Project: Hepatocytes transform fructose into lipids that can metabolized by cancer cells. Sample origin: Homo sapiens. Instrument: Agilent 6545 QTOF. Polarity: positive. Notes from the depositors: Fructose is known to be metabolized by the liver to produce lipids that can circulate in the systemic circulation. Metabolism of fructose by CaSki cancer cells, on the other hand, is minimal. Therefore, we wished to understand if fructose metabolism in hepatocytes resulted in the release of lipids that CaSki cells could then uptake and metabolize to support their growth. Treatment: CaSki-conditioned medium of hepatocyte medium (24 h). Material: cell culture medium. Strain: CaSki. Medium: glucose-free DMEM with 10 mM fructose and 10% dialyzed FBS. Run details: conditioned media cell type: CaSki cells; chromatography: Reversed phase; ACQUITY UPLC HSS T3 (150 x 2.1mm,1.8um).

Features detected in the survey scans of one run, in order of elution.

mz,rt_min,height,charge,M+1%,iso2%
639.4,4.41,4.9e2,-,-,-
501.4,4.41,4.3e2,-,-,-
811.6,4.44,5.9e2,-,-,-
892.5,4.44,4.0e2,-,-,-
990.7,4.45,3.3e2,-,-,-
394.3,4.47,4.1e2,-,-,-
302.2,4.47,4.1e2,-,-,-
617.9,4.48,5.1e2,-,-,-
688.5,4.48,4.5e2,-,-,-
354.3,4.48,3.1e2,-,-,-
814.8,4.49,3.9e2,-,-,-
595.9,4.51,4.6e2,-,-,-
290.2,4.51,3.9e2,-,-,-
497.3,4.51,3.5e2,-,-,-
412.9,4.53,2.8e2,-,-,-
434.8,4.53,2.4e2,-,-,-
601.5,4.55,3.4e2,-,-,-
588.8,4.56,4.0e2,-,-,-
573.4,4.57,5.9e2,-,-,-
610.8,4.57,2.8e2,-,-,-
370.1,4.58,3.0e2,-,-,-
672.4,4.58,2.7e2,-,-,-
572.4,4.59,2.9e2,-,-,-
370.2,4.60,5.2e2,-,-,-
592.4,4.60,4.4e2,-,-,-
286.3,4.60,3.8e2,-,-,-
573.9,4.60,3.9e2,-,-,-
551.3,4.61,4.5e2,-,-,-
383.1,4.62,3.2e2,-,-,-
672.4,4.63,3.5e2,-,-,-
228.2,4.63,3.5e2,-,-,-
456.2,4.64,3.5e2,-,-,-
655.3,4.65,5.1e2,-,-,-
551.8,4.65,3.9e2,-,-,-
529.4,4.69,4.5e2,-,-,-
557.4,4.71,4.3e2,-,-,-
1040.6,4.71,3.7e2,-,-,-
390.9,4.72,3.2e2,-,-,-
279.3,4.75,4.2e2,-,-,-
610.8,4.75,2.8e2,-,-,-
513.4,4.80,3.6e2,-,-,-
996.6,4.81,4.2e2,1,74,-
214.9,4.82,3.8e2,-,-,-
501.4,4.82,3.4e2,-,-,-
528.4,4.82,3.3e2,-,-,-
412.9,4.84,4.2e2,-,-,-
390.9,4.85,3.2e2,-,-,-
1342.7,4.86,3.5e2,-,-,-
953.6,4.88,3.9e2,-,-,-
638.8,4.88,3.8e2,-,-,-
498.3,4.89,4.6e2,-,-,-
469.4,4.90,4.7e2,-,-,-
952.6,4.91,5.3e2,-,-,-
563.5,4.91,3.7e2,-,-,-
333.0,4.92,3.2e2,-,-,-
239.1,4.94,2.6e2,-,-,-
909.6,4.96,3.7e2,-,-,-
908.6,5.00,5.4e2,-,-,-
892.5,5.01,3.2e2,-,-,-
1166.7,5.01,3.1e2,-,-,-
440.4,5.01,2.6e2,-,-,-
363.3,5.02,3.2e2,-,-,-
528.4,5.03,3.4e2,-,-,-
195.1,5.03,3.0e2,-,-,-
1342.7,5.04,3.1e2,-,-,-
864.5,5.05,5.3e2,1,72,-
284.3,5.05,4.4e2,-,-,-
286.3,5.06,3.6e2,-,-,-
425.4,5.06,2.7e2,-,-,-
501.4,5.09,3.5e2,-,-,-
195.1,5.10,3.9e2,-,-,-
590.4,5.10,2.9e2,-,-,-
565.4,5.12,2.8e2,-,-,-
380.3,5.14,5.7e2,-,-,-
414.3,5.14,3.9e2,-,-,-
214.9,5.14,3.6e2,-,-,-
512.4,5.14,3.2e2,-,-,-
821.5,5.16,4.2e2,-,-,-
515.4,5.16,3.0e2,-,-,-
588.8,5.17,3.0e2,-,-,-
434.8,5.17,2.8e2,-,-,-
1496.6,5.19,3.1e2,-,-,-
820.5,5.20,5.1e2,-,-,-
363.3,5.20,3.5e2,-,-,-
257.3,5.20,3.2e2,-,-,-
390.9,5.22,3.8e2,-,-,-
704.9,5.22,2.9e2,-,-,-
644.5,5.23,3.1e2,-,-,-
528.4,5.23,2.8e2,-,-,-
776.5,5.24,4.5e2,-,-,-
263.2,5.27,2.9e2,-,-,-
588.8,5.29,3.6e2,-,-,-
902.8,5.30,4.2e2,-,-,-
936.6,5.33,2.7e2,-,-,-
610.8,5.33,3.1e2,-,-,-
732.4,5.36,3.5e2,-,-,-
600.5,5.37,4.6e2,-,-,-
702.5,5.37,4.5e2,-,-,-
462.8,5.37,2.7e2,-,-,-
672.4,5.38,3.1e2,-,-,-
293.3,5.38,6.2e2,-,-,-
484.4,5.38,3.0e2,-,-,-
521.3,5.39,3.9e2,-,-,-
501.4,5.39,3.9e2,-,-,-
515.4,5.39,3.8e2,-,-,-
434.8,5.39,2.8e2,-,-,-
246.2,5.40,4.1e2,-,-,-
615.5,5.44,3.5e2,-,-,-
556.4,5.47,5.1e2,-,-,-
760.5,5.47,5.0e2,-,-,-
572.4,5.47,3.1e2,-,-,-
462.8,5.48,3.3e2,-,-,-
616.5,5.51,3.4e2,-,-,-
390.9,5.54,3.4e2,-,-,-
512.4,5.56,6.5e2,-,-,-
214.9,5.56,3.8e2,-,-,-
501.4,5.57,3.0e2,-,-,-
1078.8,5.57,3.1e2,-,-,-
864.5,5.57,2.6e2,-,-,-
322.2,5.59,3.7e2,-,-,-
515.4,5.59,3.2e2,-,-,-
528.4,5.61,3.6e2,-,-,-
299.3,5.62,3.9e2,-,-,-
263.2,5.62,3.1e2,-,-,-
527.4,5.62,4.6e2,-,-,-
484.4,5.62,2.6e2,-,-,-
572.4,5.63,3.4e2,-,-,-
1342.7,5.63,2.8e2,-,-,-
571.5,5.67,4.8e2,-,-,-
616.5,5.67,3.6e2,-,-,-
462.8,5.67,3.2e2,-,-,-
786.8,5.67,3.1e2,-,-,-
902.8,5.68,3.4e2,-,-,-
434.8,5.68,3.1e2,-,-,-
820.5,5.68,2.9e2,-,-,-
610.8,5.69,3.5e2,-,-,-
440.4,5.70,2.9e2,-,-,-
672.4,5.71,3.6e2,-,-,-
936.6,5.72,2.6e2,-,-,-
483.4,5.73,5.1e2,-,-,-
864.5,5.75,2.6e2,-,-,-
314.2,5.77,5.6e2,-,-,-
336.3,5.78,4.8e2,-,-,-
286.3,5.78,4.6e2,-,-,-
572.4,5.78,3.7e2,-,-,-
424.4,5.79,4.2e2,-,-,-
299.3,5.80,3.5e2,-,-,-
293.3,5.81,5.2e2,-,-,-
1078.8,5.81,3.6e2,-,-,-
263.2,5.82,3.6e2,-,-,-
484.4,5.82,3.4e2,-,-,-
236.9,5.82,2.6e2,-,-,-
588.8,5.83,3.5e2,-,-,-
515.4,5.84,3.2e2,-,-,-
804.5,5.85,5.5e2,-,-,-
512.4,5.85,4.3e2,-,-,-
314.3,5.85,3.1e2,-,-,-
543.3,5.86,3.3e2,-,-,-
528.4,5.86,4.2e2,-,-,-
848.5,5.87,4.9e2,-,-,-
572.4,5.91,3.4e2,-,-,-
468.4,5.91,5.3e2,-,-,-
357.4,5.93,4.9e2,-,-,-
484.4,5.93,3.3e2,-,-,-
528.4,5.96,3.5e2,-,-,-
338.4,5.96,3.6e2,-,-,-
1342.7,5.97,2.7e2,-,-,-
616.5,5.99,2.7e2,-,-,-
412.9,6.01,4.7e2,-,-,-
908.6,6.01,3.3e2,-,-,-
321.2,6.05,3.7e2,-,-,-
424.4,6.06,5.2e2,-,-,-
1342.7,6.06,3.0e2,-,-,-
864.5,6.09,4.1e2,-,-,-
462.8,6.10,3.5e2,-,-,-
902.8,6.10,3.3e2,-,-,-
278.2,6.11,4.1e2,-,-,-
952.6,6.11,3.2e2,-,-,-
936.6,6.14,2.6e2,-,-,-
515.4,6.15,3.4e2,-,-,-
377.3,6.18,5.9e2,-,-,-
380.3,6.19,5.0e2,-,-,-
257.3,6.19,4.1e2,-,-,-
610.8,6.19,3.7e2,-,-,-
565.4,6.19,3.0e2,-,-,-
1100.8,6.22,4.9e2,-,-,-
333.3,6.24,3.3e2,-,-,-
658.5,6.26,4.3e2,-,-,-
482.4,6.28,3.4e2,-,-,-
319.3,6.29,3.7e2,-,-,-
521.3,6.32,3.3e2,-,-,-
257.3,6.33,4.1e2,-,-,-
358.4,6.33,4.1e2,-,-,-
572.4,6.34,3.8e2,-,-,-
616.5,6.34,3.8e2,-,-,-
434.8,6.35,3.9e2,-,-,-
501.4,6.35,2.6e2,-,-,-
489.2,6.36,5.5e2,-,-,-
591.3,6.36,4.6e2,-,-,-
588.8,6.37,3.3e2,-,-,-
430.4,6.38,4.3e2,-,-,-
511.2,6.39,4.0e2,-,-,-
412.9,6.40,4.4e2,-,-,-
528.4,6.40,4.1e2,-,-,-
440.4,6.40,2.6e2,-,-,-
610.8,6.41,4.1e2,-,-,-
678.5,6.42,2.7e2,-,-,-
614.5,6.44,5.7e2,-,-,-
672.4,6.44,3.4e2,-,-,-
572.4,6.44,3.1e2,-,-,-
515.4,6.44,2.8e2,-,-,-
892.5,6.45,4.1e2,-,-,-
214.9,6.45,3.5e2,-,-,-
660.5,6.45,3.3e2,-,-,-
1298.7,6.45,3.2e2,-,-,-
425.2,6.45,2.4e2,-,-,-
902.8,6.46,3.4e2,-,-,-
908.6,6.47,3.8e2,-,-,-
484.4,6.49,3.7e2,-,-,-
864.5,6.49,3.6e2,-,-,-
952.6,6.51,3.2e2,-,-,-
634.5,6.52,2.8e2,-,-,-
453.4,6.53,3.3e2,-,-,-
501.4,6.53,2.9e2,-,-,-
486.3,6.54,4.9e2,-,-,-
1342.7,6.54,4.2e2,-,-,-
610.8,6.54,4.0e2,-,-,-
382.4,6.54,3.4e2,-,-,-
500.4,6.55,3.4e2,-,-,-
281.3,6.60,2.4e2,-,-,-
610.8,6.62,4.0e2,-,-,-
434.8,6.64,3.9e2,-,-,-
849.5,6.64,2.7e2,-,-,-
716.4,6.65,4.2e2,-,-,-
527.4,6.65,2.4e2,-,-,-
515.4,6.66,3.1e2,-,-,-
352.3,6.69,3.7e2,-,-,-
390.9,6.69,3.2e2,-,-,-
572.4,6.70,3.8e2,-,-,-
1012.7,6.70,2.7e2,-,-,-
660.7,6.71,3.0e2,-,-,-
908.6,6.74,3.5e2,-,-,-
440.4,6.75,3.4e2,-,-,-
528.9,6.76,4.5e2,-,-,-
864.5,6.76,4.0e2,-,-,-
572.4,6.77,3.2e2,-,-,-
892.5,6.78,3.8e2,-,-,-
321.2,6.80,4.8e2,-,-,-
434.8,6.80,3.7e2,-,-,-
590.4,6.80,2.9e2,-,-,-
412.2,6.82,2.8e2,-,-,-
515.4,6.82,2.8e2,-,-,-
990.7,6.84,5.1e2,-,-,-
660.8,6.84,3.3e2,-,-,-
512.3,6.84,4.0e2,-,-,-
616.5,6.84,3.2e2,-,-,-
588.8,6.84,3.2e2,-,-,-
499.3,6.85,2.6e2,-,-,-
836.8,6.86,3.2e2,-,-,-
214.9,6.88,3.9e2,-,-,-
952.6,6.88,2.7e2,-,-,-
836.8,6.98,3.2e2,-,-,-
1100.8,6.98,2.7e2,-,-,-
484.4,6.99,3.3e2,-,-,-
1298.7,6.99,2.7e2,-,-,-
281.3,7.01,2.8e2,-,-,-
394.4,7.03,4.5e2,-,-,-
440.4,7.03,3.7e2,-,-,-
501.4,7.03,2.7e2,-,-,-
563.6,7.03,6.6e2,-,-,-
610.8,7.03,3.4e2,-,-,-
588.8,7.03,3.2e2,-,-,-
411.2,7.04,5.1e2,-,-,-
952.6,7.05,2.6e2,-,-,-
660.5,7.06,3.7e2,-,-,-
498.3,7.09,4.4e2,-,-,-
257.3,7.11,3.8e2,-,-,-
528.4,7.11,3.6e2,-,-,-
672.4,7.11,3.4e2,-,-,-
820.5,7.12,4.0e2,-,-,-
1298.7,7.12,2.9e2,-,-,-
1100.8,7.12,2.7e2,-,-,-
572.4,7.13,3.2e2,-,-,-
952.6,7.21,3.1e2,-,-,-
484.4,7.22,3.0e2,-,-,-
610.8,7.22,2.9e2,-,-,-
722.5,7.24,2.6e2,-,-,-
292.3,7.25,4.0e2,-,-,-
390.9,7.25,2.7e2,-,-,-
660.8,7.26,3.0e2,-,-,-
864.5,7.27,3.2e2,-,-,-
672.4,7.27,3.6e2,-,-,-
1012.7,7.28,3.0e2,-,-,-
257.3,7.29,3.1e2,-,-,-
820.5,7.32,4.0e2,-,-,-
1320.7,7.32,3.1e2,-,-,-
460.5,7.32,2.8e2,-,-,-
610.8,7.33,4.0e2,-,-,-
572.4,7.33,4.0e2,-,-,-
440.4,7.33,3.1e2,-,-,-
632.8,7.33,3.0e2,-,-,-
616.5,7.35,3.3e2,-,-,-
264.9,7.36,3.7e2,-,-,-
836.8,7.39,3.2e2,-,-,-
660.6,7.40,3.2e2,-,-,-
628.5,7.42,2.8e2,-,-,-
430.4,7.44,4.1e2,-,-,-
697.3,7.47,4.1e2,-,-,-
473.4,7.50,2.6e2,-,-,-
484.4,7.51,4.2e2,-,-,-
716.4,7.52,4.3e2,-,-,-
420.3,7.52,3.9e2,-,-,-
892.5,7.53,3.8e2,-,-,-
1166.7,7.54,3.6e2,-,-,-
634.5,7.54,3.0e2,-,-,-
281.3,7.54,2.8e2,-,-,-
588.8,7.55,4.0e2,-,-,-
440.4,7.55,3.3e2,-,-,-
528.4,7.55,3.3e2,-,-,-
1320.7,7.55,2.8e2,-,-,-
864.5,7.56,3.0e2,-,-,-
936.6,7.56,2.6e2,-,-,-
354.3,7.57,5.2e2,-,-,-
572.4,7.59,4.2e2,-,-,-
434.8,7.59,3.3e2,-,-,-
632.8,7.60,3.0e2,-,-,-
1100.8,7.60,2.8e2,-,-,-
908.6,7.61,3.1e2,-,-,-
440.4,7.63,3.8e2,-,-,-
1342.7,7.63,3.2e2,-,-,-
257.3,7.65,5.1e2,-,-,-
528.9,7.65,3.3e2,-,-,-
1166.7,7.66,3.9e2,-,-,-
540.4,7.67,4.5e2,-,-,-
354.3,7.68,4.8e2,-,-,-
441.4,7.68,4.2e2,-,-,-
584.5,7.69,4.0e2,-,-,-
776.5,7.69,2.7e2,-,-,-
473.4,7.71,3.3e2,-,-,-
660.6,7.72,3.4e2,-,-,-
864.5,7.74,3.2e2,-,-,-
716.4,7.77,3.9e2,-,-,-
1012.7,7.78,2.8e2,-,-,-
1320.7,7.79,2.9e2,-,-,-
473.4,7.80,3.5e2,-,-,-
770.5,7.81,4.8e2,-,-,-
214.9,7.81,4.6e2,-,-,-
952.6,7.81,2.7e2,-,-,-
496.4,7.82,4.5e2,-,-,-
864.5,7.83,3.2e2,-,-,-
672.4,7.83,3.1e2,-,-,-
540.4,7.86,4.2e2,-,-,-
285.2,7.90,4.8e2,-,-,-
892.5,7.90,2.9e2,-,-,-
412.9,7.92,5.0e2,-,-,-
610.8,7.93,3.0e2,-,-,-
484.4,7.93,2.7e2,-,-,-
632.8,7.95,3.2e2,-,-,-
616.5,7.95,3.1e2,-,-,-
836.8,7.98,3.3e2,-,-,-
672.4,7.98,2.5e2,-,-,-
660.7,7.99,3.6e2,-,-,-
1166.7,8.00,3.6e2,-,-,-
528.4,8.00,3.5e2,-,-,-
820.5,8.00,2.7e2,-,-,-
434.8,8.02,3.6e2,-,-,-
1012.7,8.02,3.4e2,-,-,-
1100.8,8.02,2.2e2,-,-,-
484.4,8.04,3.9e2,-,-,-
1188.7,8.04,2.7e2,-,-,-
455.5,8.08,4.6e2,-,-,-
456.8,8.09,2.5e2,-,-,-
236.9,8.10,3.5e2,-,-,-
616.5,8.10,3.3e2,-,-,-
610.8,8.10,3.2e2,-,-,-
434.8,8.10,3.4e2,-,-,-
452.4,8.11,5.1e2,-,-,-
634.5,8.11,2.2e2,-,-,-
281.3,8.12,2.9e2,-,-,-
660.8,8.14,3.9e2,-,-,-
390.9,8.14,3.4e2,-,-,-
892.5,8.15,2.9e2,-,-,-
632.8,8.16,3.0e2,-,-,-
257.3,8.18,4.4e2,-,-,-
336.3,8.22,5.6e2,-,-,-
660.8,8.24,2.9e2,-,-,-
336.3,8.24,5.9e2,-,-,-
572.4,8.24,3.8e2,-,-,-
496.4,8.26,3.7e2,-,-,-
820.5,8.28,3.2e2,-,-,-
588.8,8.29,2.9e2,-,-,-
776.5,8.29,2.6e2,-,-,-
610.8,8.29,3.3e2,-,-,-
733.5,8.30,4.6e2,-,-,-
660.7,8.30,3.0e2,-,-,-
908.5,8.31,2.5e2,-,-,-
1166.7,8.33,3.5e2,-,-,-
572.4,8.33,3.0e2,-,-,-
892.5,8.34,3.5e2,-,-,-
672.4,8.34,3.7e2,-,-,-
